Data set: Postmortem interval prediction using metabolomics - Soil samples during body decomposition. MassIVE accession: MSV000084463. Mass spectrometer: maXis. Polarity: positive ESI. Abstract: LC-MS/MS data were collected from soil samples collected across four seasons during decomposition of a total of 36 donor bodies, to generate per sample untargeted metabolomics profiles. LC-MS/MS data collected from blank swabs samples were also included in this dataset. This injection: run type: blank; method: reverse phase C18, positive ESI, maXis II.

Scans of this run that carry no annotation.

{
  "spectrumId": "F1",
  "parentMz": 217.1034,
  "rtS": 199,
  "mz_values": [217.1052,215.0316,215.0045,198.1863,196.9963,186.0398,179.2333,170.9793,160.9613,105.0252],
  "intensity_values": [100,28,44,32,36,18,14,29,27,60]
}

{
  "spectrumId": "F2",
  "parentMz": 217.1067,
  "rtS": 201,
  "mz_values": [215.0285,215.0128,204.0432,199.0596,198.0630,196.9841,195.0499,105.0329,105.0185],
  "intensity_values": [89,77,96,91,100,61,23,59,68]
}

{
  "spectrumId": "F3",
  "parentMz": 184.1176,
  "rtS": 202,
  "mz_values": [170.0544,165.0900,162.9894,161.9599,159.9752,113.9354,107.0518,97.9677],
  "intensity_values": [42,100,22,25,75,21,45,52]
}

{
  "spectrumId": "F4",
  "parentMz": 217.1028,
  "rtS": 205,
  "mz_values": [217.1046,215.0231,204.0583,198.0200,195.0546,165.0896,162.9752,160.9871,105.0328],
  "intensity_values": [100,34,24,20,13,19,16,47,75]
}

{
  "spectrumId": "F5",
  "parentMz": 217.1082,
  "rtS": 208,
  "mz_values": [217.1054,215.0218,199.0979,197.0107,195.0255,160.9971,105.0344],
  "intensity_values": [71,38,17,13,27,37,100]
}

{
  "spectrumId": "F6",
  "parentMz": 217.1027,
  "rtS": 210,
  "mz_values": [217.1033,215.0222,210.9900,179.0103,178.9896,160.9851,160.9632,105.0262,104.9991,92.8974],
  "intensity_values": [100,25,12,20,15,19,18,31,19,14]
}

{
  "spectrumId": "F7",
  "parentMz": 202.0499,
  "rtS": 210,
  "mz_values": [189.8849,182.0435,153.0357,121.0961,113.9646,105.0353],
  "intensity_values": [17,78,73,98,67,100]
}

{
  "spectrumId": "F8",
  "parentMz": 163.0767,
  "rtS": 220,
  "mz_values": [163.0729,106.0458,105.0371],
  "intensity_values": [100,15,56]
}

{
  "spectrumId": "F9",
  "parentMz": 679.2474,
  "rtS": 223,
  "mz_values": [367.1426,366.1393,365.1356,338.1040,337.1047],
  "intensity_values": [4,28,100,12,52]
}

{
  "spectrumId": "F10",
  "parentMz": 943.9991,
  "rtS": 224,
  "mz_values": [943.9986,790.9655,789.8999,735.0543,665.1857,509.9279,500.3672,339.2159,261.1017,160.9753],
  "intensity_values": [100,11,10,10,12,10,11,12,12,10]
}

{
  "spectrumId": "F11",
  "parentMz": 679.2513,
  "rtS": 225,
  "mz_values": [367.1423,366.1400,365.1362,338.1063,337.1050],
  "intensity_values": [3,20,100,7,49]
}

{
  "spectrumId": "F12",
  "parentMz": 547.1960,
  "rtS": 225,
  "mz_values": [339.0754,338.1109,337.1044,337.0137,234.0808,233.0803],
  "intensity_values": [2,19,100,2,4,16]
}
